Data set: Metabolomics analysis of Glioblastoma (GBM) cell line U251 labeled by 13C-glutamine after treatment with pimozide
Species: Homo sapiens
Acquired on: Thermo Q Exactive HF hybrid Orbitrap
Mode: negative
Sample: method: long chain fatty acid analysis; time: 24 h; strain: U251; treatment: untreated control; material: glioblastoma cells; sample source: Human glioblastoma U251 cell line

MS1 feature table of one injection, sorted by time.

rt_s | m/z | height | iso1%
872 | 714.388 | 6.6e4 | 47
873 | 329.270 | 2.3e5 | 22
874 | 607.422 | 3.1e5 | 41
874 | 390.301 | 9.2e4 | 24
874 | 585.366 | 1.3e5 | 35
874 | 788.972 | 8.2e4 | -
874 | 351.254 | 1.1e5 | 26
875 | 291.233 | 1.2e5 | 23
875 | 351.291 | 2.1e5 | 26
875 | 347.221 | 1.4e5 | 23
875 | 571.349 | 1.0e5 | 34
875 | 361.237 | 8.5e4 | 24
875 | 359.281 | 2.2e5 | 22
875 | 564.345 | 3.3e5 | 36
876 | 557.337 | 1.6e5 | -
876 | 339.291 | 6.6e4 | -
876 | 439.307 | 1.5e5 | -
876 | 453.323 | 1.1e5 | 30
877 | 453.359 | 1.4e5 | 33
877 | 325.275 | 7.8e4 | -
878 | 283.228 | 2.4e5 | 20
878 | 327.254 | 1.8e5 | 21
878 | 774.964 | 1.1e5 | 23
878 | 781.997 | 3.2e5 | 20
879 | 313.239 | 1.1e5 | -
880 | 447.333 | 2.7e5 | 25
880 | 601.363 | 8.7e4 | -
880 | 241.056 | 4.2e5 | 13
880 | 433.315 | 2.1e5 | 28
880 | 224.029 | 1.6e5 | -
881 | 225.025 | 9.0e4 | -
881 | 441.370 | 1.4e5 | 27
881 | 282.244 | 1.3e5 | 21
881 | 735.532 | 1.0e5 | 43
881 | 458.360 | 6.3e4 | -
883 | 653.407 | 1.8e5 | 42
883 | 471.333 | 1.4e5 | 36
883 | 455.386 | 1.3e5 | -
883 | 469.401 | 6.3e4 | -
883 | 472.376 | 6.7e4 | -
883 | 356.281 | 2.3e5 | -
883 | 634.548 | 6.5e4 | -
883 | 635.545 | 3.1e5 | 43
883 | 313.275 | 6.5e4 | -
883 | 755.441 | 6.4e4 | -
884 | 760.518 | 1.0e5 | -
884 | 396.198 | 1.0e5 | -
884 | 315.145 | 9.0e4 | -
884 | 418.283 | 7.5e4 | -
884 | 726.394 | 7.4e4 | -
884 | 250.995 | 7.2e4 | -
884 | 337.030 | 1.1e5 | -
884 | 340.210 | 1.0e5 | -
884 | 269.250 | 9.7e4 | -
884 | 333.018 | 9.3e4 | -
884 | 487.225 | 8.3e4 | -
884 | 319.002 | 1.0e5 | -
884 | 331.141 | 9.8e4 | -
884 | 317.125 | 7.6e4 | -
884 | 341.307 | 2.8e5 | -
884 | 317.248 | 2.0e5 | -
884 | 438.201 | 1.7e5 | -
884 | 786.533 | 1.1e5 | -
884 | 201.113 | 7.0e4 | -
884 | 419.273 | 6.3e4 | -
884 | 413.201 | 3.5e5 | 30
884 | 371.280 | 1.3e5 | -
884 | 367.324 | 9.9e4 | -
884 | 249.018 | 7.3e4 | -
884 | 417.279 | 3.0e5 | -
884 | 645.389 | 1.4e5 | 35
884 | 461.349 | 1.2e5 | -
884 | 229.108 | 1.1e5 | -
884 | 329.005 | 7.1e4 | -
885 | 424.306 | 1.3e5 | -
885 | 354.219 | 1.4e5 | -
885 | 639.548 | 1.3e5 | -
885 | 616.462 | 7.4e4 | -
885 | 389.181 | 7.2e4 | -
885 | 287.115 | 6.7e4 | -
885 | 442.326 | 2.3e5 | -
885 | 212.652 | 8.2e4 | -
885 | 213.077 | 6.3e4 | -
885 | 629.413 | 1.6e5 | -
885 | 535.463 | 1.5e5 | -
885 | 265.147 | 1.4e5 | -
885 | 725.390 | 2.3e5 | -
885 | 273.098 | 1.4e5 | -
885 | 260.248 | 6.6e4 | -
885 | 419.240 | 3.8e5 | -
885 | 381.247 | 3.1e5 | -
885 | 366.301 | 1.9e5 | -
885 | 201.077 | 1.5e5 | -
885 | 284.999 | 1.0e5 | -
885 | 345.156 | 9.1e4 | -
885 | 403.198 | 6.7e4 | -
885 | 215.093 | 2.2e5 | -
885 | 307.256 | 1.9e5 | -
885 | 601.443 | 1.6e5 | -
885 | 231.087 | 1.5e5 | -
886 | 359.170 | 8.7e4 | -
886 | 478.361 | 8.3e4 | -
886 | 561.490 | 2.7e5 | -
886 | 689.417 | 2.0e5 | -
886 | 254.090 | 9.5e4 | -
886 | 298.239 | 4.0e5 | -
886 | 367.232 | 3.7e5 | -
886 | 514.483 | 3.6e5 | -
886 | 339.200 | 3.2e5 | -
886 | 291.210 | 2.3e5 | -
886 | 309.172 | 9.0e4 | -
886 | 216.854 | 8.9e4 | -
886 | 477.359 | 3.8e5 | -
886 | 463.343 | 3.0e5 | -
886 | 421.332 | 2.6e5 | -
886 | 349.275 | 1.8e5 | -
886 | 391.206 | 9.4e4 | -
886 | 399.165 | 9.2e4 | -
886 | 599.378 | 7.8e4 | -
886 | 311.169 | 2.7e5 | -
886 | 304.274 | 9.0e4 | -
886 | 377.238 | 8.6e4 | -
886 | 293.177 | 2.7e5 | -
886 | 267.009 | 1.8e5 | -
886 | 375.134 | 8.3e4 | -
886 | 249.018 | 7.9e4 | -
886 | 243.087 | 7.7e4 | -
886 | 357.159 | 4.2e5 | -
886 | 315.254 | 3.4e5 | -
886 | 627.415 | 2.6e5 | -
886 | 297.152 | 9.6e4 | -
886 | 319.002 | 8.9e4 | -
886 | 211.098 | 8.9e4 | -
886 | 256.385 | 8.4e4 | -
887 | 596.401 | 2.3e5 | -
887 | 296.999 | 8.3e4 | -
887 | 331.141 | 7.9e4 | -
887 | 353.163 | 3.5e5 | -
887 | 245.103 | 2.2e5 | -
887 | 261.253 | 2.0e5 | -
887 | 209.005 | 1.9e5 | -
887 | 616.461 | 1.5e5 | -
887 | 339.235 | 1.3e5 | -
887 | 351.221 | 9.9e4 | -
887 | 320.221 | 9.2e4 | -
887 | 420.241 | 7.0e4 | -
887 | 315.145 | 1.0e5 | -
887 | 515.485 | 1.0e5 | -
887 | 405.224 | 3.8e5 | -
887 | 248.080 | 1.7e5 | -
887 | 613.397 | 7.2e4 | -
887 | 628.419 | 7.1e4 | -
887 | 187.098 | 7.1e4 | -
887 | 374.132 | 4.2e5 | -
887 | 615.460 | 3.8e5 | -
887 | 303.245 | 2.6e5 | -
887 | 313.239 | 2.1e5 | -
887 | 431.194 | 1.6e5 | -
887 | 327.292 | 7.6e4 | -
887 | 353.305 | 7.3e4 | -
887 | 244.985 | 6.8e4 | -
887 | 317.161 | 6.4e4 | -
887 | 727.444 | 2.3e5 | -
887 | 376.130 | 1.7e5 | -
887 | 467.375 | 1.4e5 | -
887 | 339.009 | 8.8e4 | -
887 | 185.082 | 7.4e4 | -
887 | 250.996 | 7.1e4 | -
887 | 321.242 | 2.2e5 | -
887 | 373.012 | 1.5e5 | -
887 | 185.007 | 7.5e4 | -
888 | 506.362 | 1.4e5 | -
888 | 334.995 | 7.1e4 | -
888 | 305.024 | 1.5e5 | -
888 | 340.211 | 1.3e5 | -
888 | 331.141 | 9.6e4 | -
888 | 273.135 | 1.1e5 | -
888 | 789.552 | 8.6e4 | -
888 | 447.223 | 8.0e4 | -
888 | 317.124 | 9.4e4 | -
888 | 329.160 | 8.0e4 | -
888 | 737.390 | 8.9e4 | -
888 | 359.171 | 8.8e4 | -
889 | 347.172 | 8.6e4 | -
889 | 283.002 | 7.5e4 | -
889 | 287.014 | 6.7e4 | -
889 | 278.185 | 7.9e4 | -
889 | 191.014 | 6.6e4 | -
889 | 339.291 | 7.2e4 | -
891 | 468.230 | 6.2e4 | -
891 | 485.349 | 1.4e5 | 33
891 | 492.310 | 2.4e5 | -
891 | 287.032 | 6.6e4 | -
892 | 493.314 | 6.7e4 | -
892 | 437.025 | 7.1e4 | -
892 | 467.229 | 1.7e5 | -
893 | 597.547 | 3.9e5 | 41
893 | 396.349 | 1.6e5 | -
893 | 469.031 | 6.2e4 | -
893 | 397.236 | 2.1e5 | -
893 | 451.308 | 8.2e4 | 21
893 | 213.150 | 7.4e4 | -
893 | 471.333 | 6.5e4 | -
893 | 429.175 | 1.5e5 | 37
893 | 411.252 | 1.6e5 | 27
893 | 377.283 | 3.1e5 | 25
893 | 465.324 | 6.7e4 | -
894 | 424.229 | 1.1e5 | -
894 | 223.020 | 1.0e5 | -
894 | 398.240 | 6.6e4 | -
894 | 286.996 | 6.2e4 | -
894 | 455.015 | 6.1e4 | -
894 | 402.302 | 2.5e5 | 36
894 | 257.103 | 9.6e4 | -
894 | 698.393 | 2.7e5 | 43
894 | 441.232 | 2.4e5 | 34
894 | 196.026 | 2.0e5 | -
894 | 415.307 | 1.5e5 | 27
894 | 429.322 | 1.2e5 | 29
894 | 431.301 | 1.0e5 | 31
894 | 445.318 | 7.5e4 | -
894 | 213.016 | 6.9e4 | -
894 | 691.608 | 6.5e4 | -
894 | 419.034 | 6.3e4 | -
894 | 506.325 | 6.1e4 | -
894 | 402.331 | 4.4e5 | 18
894 | 388.316 | 2.3e5 | 17
894 | 467.375 | 2.2e5 | 32
894 | 283.265 | 9.1e4 | -
894 | 423.008 | 6.9e4 | -
894 | 278.153 | 6.7e4 | -
894 | 347.227 | 3.9e5 | 23
894 | 773.361 | 6.7e4 | -
894 | 325.275 | 9.1e4 | -
894 | 715.444 | 1.2e5 | 49
894 | 199.134 | 7.5e4 | -
895 | 718.419 | 3.6e5 | 47
895 | 701.430 | 3.5e5 | 47
895 | 299.260 | 2.1e5 | 20
895 | 327.291 | 9.2e4 | 19
895 | 610.191 | 8.6e4 | -
895 | 738.495 | 7.5e4 | 44
895 | 351.291 | 7.8e4 | -
895 | 368.318 | 1.1e5 | -
895 | 234.975 | 6.6e4 | -
897 | 427.307 | 7.2e4 | 33
897 | 355.286 | 4.3e5 | 24
898 | 485.349 | 1.1e5 | 32
899 | 650.442 | 6.2e4 | 38
900 | 477.323 | 1.8e5 | 29
900 | 491.338 | 1.1e5 | 32
902 | 624.426 | 7.5e4 | 36
904 | 485.349 | 3.7e5 | 30
904 | 375.292 | 1.2e5 | 28
904 | 439.321 | 7.9e4 | -
904 | 393.278 | 1.3e5 | 31
904 | 317.249 | 2.2e5 | -
904 | 663.559 | 1.2e5 | 40
905 | 339.291 | 6.8e4 | -
905 | 441.223 | 9.7e4 | 28
905 | 351.291 | 1.9e5 | 24
905 | 405.175 | 3.4e5 | 33
905 | 633.488 | 2.7e5 | 49
905 | 455.240 | 1.4e5 | 33
905 | 445.167 | 8.8e4 | 37
905 | 341.225 | 8.7e4 | -
905 | 647.555 | 6.3e4 | -
905 | 351.254 | 3.4e5 | 26
905 | 309.262 | 1.5e5 | 11
905 | 390.227 | 1.1e5 | -
906 | 281.005 | 6.2e4 | -
906 | 645.548 | 3.5e5 | 48
906 | 401.320 | 1.0e5 | -
906 | 595.531 | 6.2e4 | -
906 | 383.318 | 3.5e5 | 24
906 | 382.296 | 1.6e5 | -
906 | 387.303 | 8.6e4 | -
906 | 479.338 | 8.2e4 | -
907 | 321.018 | 6.6e4 | -
907 | 587.501 | 2.5e5 | 45
907 | 609.488 | 1.3e5 | 45
907 | 300.992 | 6.9e4 | -
907 | 259.970 | 6.9e4 | -
907 | 228.991 | 6.6e4 | -
907 | 448.995 | 7.8e4 | -
908 | 375.268 | 4.0e5 | 23
908 | 439.216 | 7.6e4 | -
908 | 468.341 | 6.6e4 | -
908 | 355.287 | 7.3e4 | -
908 | 443.295 | 9.8e4 | -
908 | 433.331 | 8.0e4 | -
908 | 253.084 | 6.6e4 | -
908 | 315.145 | 6.1e4 | -
909 | 453.324 | 3.0e5 | 27
909 | 467.338 | 2.2e5 | -
909 | 465.212 | 1.4e5 | -
909 | 387.029 | 8.5e4 | -
909 | 355.021 | 1.3e5 | -
909 | 487.020 | 6.3e4 | -
909 | 383.015 | 7.1e4 | -
909 | 369.036 | 6.6e4 | -
909 | 578.347 | 1.1e5 | -
909 | 297.244 | 7.2e4 | -
909 | 417.221 | 1.1e5 | -
909 | 689.575 | 9.9e4 | -
909 | 788.549 | 1.8e5 | -
910 | 332.998 | 7.0e4 | -
910 | 383.259 | 3.0e5 | 37
910 | 345.155 | 9.3e4 | -
910 | 333.019 | 8.4e4 | -
910 | 473.282 | 7.2e4 | -
910 | 457.210 | 7.2e4 | -
910 | 599.380 | 6.8e4 | -
910 | 309.171 | 1.1e5 | -
910 | 341.270 | 1.0e5 | -
910 | 653.301 | 7.7e4 | -
910 | 269.004 | 7.7e4 | -
910 | 212.657 | 1.0e5 | -
910 | 336.230 | 9.5e4 | -
910 | 335.015 | 8.1e4 | -
910 | 439.379 | 1.8e5 | -
910 | 347.258 | 1.1e5 | -
910 | 273.134 | 1.0e5 | -
910 | 329.260 | 2.8e5 | -
910 | 287.269 | 2.7e5 | -
911 | 335.226 | 4.3e5 | -
911 | 226.995 | 1.5e5 | -
911 | 319.223 | 1.1e5 | -
911 | 325.258 | 9.9e4 | -
911 | 668.495 | 9.9e4 | -
911 | 350.239 | 4.2e5 | -
911 | 245.103 | 1.2e5 | -
911 | 667.491 | 1.9e5 | -
911 | 339.202 | 1.1e5 | -
911 | 561.380 | 1.0e5 | -
911 | 377.237 | 8.3e4 | -
911 | 317.226 | 3.6e5 | -
911 | 400.149 | 1.8e5 | -
911 | 786.533 | 1.7e5 | -
911 | 653.474 | 1.3e5 | -
911 | 465.013 | 9.9e4 | -
911 | 646.428 | 2.7e5 | 52
911 | 227.093 | 6.1e4 | -
911 | 760.516 | 1.5e5 | -
911 | 239.129 | 9.1e4 | -
911 | 431.237 | 2.5e5 | -
911 | 667.064 | 2.2e5 | -
911 | 567.519 | 1.8e5 | -
911 | 537.488 | 1.6e5 | -
911 | 366.227 | 1.6e5 | -
911 | 293.176 | 1.4e5 | -
911 | 379.180 | 1.4e5 | -
911 | 286.266 | 1.4e5 | -
911 | 679.448 | 1.0e5 | -
912 | 562.388 | 2.3e5 | -
912 | 445.254 | 2.0e5 | -
912 | 308.998 | 1.5e5 | -
912 | 257.104 | 1.1e5 | -
912 | 259.118 | 9.6e4 | -
912 | 543.281 | 9.1e4 | -
912 | 666.061 | 4.1e5 | -
912 | 273.017 | 1.7e5 | -
912 | 450.996 | 8.7e4 | -
912 | 489.277 | 1.3e5 | -
912 | 273.098 | 7.6e4 | -
913 | 613.397 | 1.6e5 | -
913 | 337.276 | 1.5e5 | -
913 | 303.008 | 7.9e4 | -
913 | 483.369 | 7.4e4 | -
913 | 271.119 | 6.8e4 | -
913 | 421.168 | 6.8e4 | -
913 | 353.197 | 6.2e4 | -
913 | 241.011 | 1.9e5 | -
913 | 255.026 | 9.7e4 | -
913 | 307.002 | 9.0e4 | -
913 | 315.008 | 7.8e4 | -
913 | 480.354 | 2.2e5 | 32
913 | 456.336 | 9.5e4 | -
913 | 457.210 | 7.1e4 | -
913 | 614.401 | 6.1e4 | -
913 | 517.282 | 6.1e4 | -
913 | 218.989 | 7.3e4 | -
913 | 205.010 | 7.1e4 | -
913 | 261.223 | 2.9e5 | -
913 | 257.005 | 8.8e4 | -
913 | 223.001 | 8.6e4 | -
914 | 289.011 | 8.9e4 | -
914 | 417.357 | 6.9e4 | -
914 | 289.129 | 6.3e4 | -
914 | 651.445 | 1.4e5 | -
914 | 457.370 | 8.1e4 | -
914 | 262.226 | 6.4e4 | -
914 | 319.039 | 6.1e4 | -
915 | 245.003 | 7.3e4 | -
915 | 437.026 | 6.2e4 | -
915 | 650.442 | 3.5e5 | -
915 | 664.457 | 2.0e5 | 35
915 | 228.991 | 8.1e4 | -
915 | 180.990 | 7.0e4 | -
915 | 286.996 | 7.0e4 | -
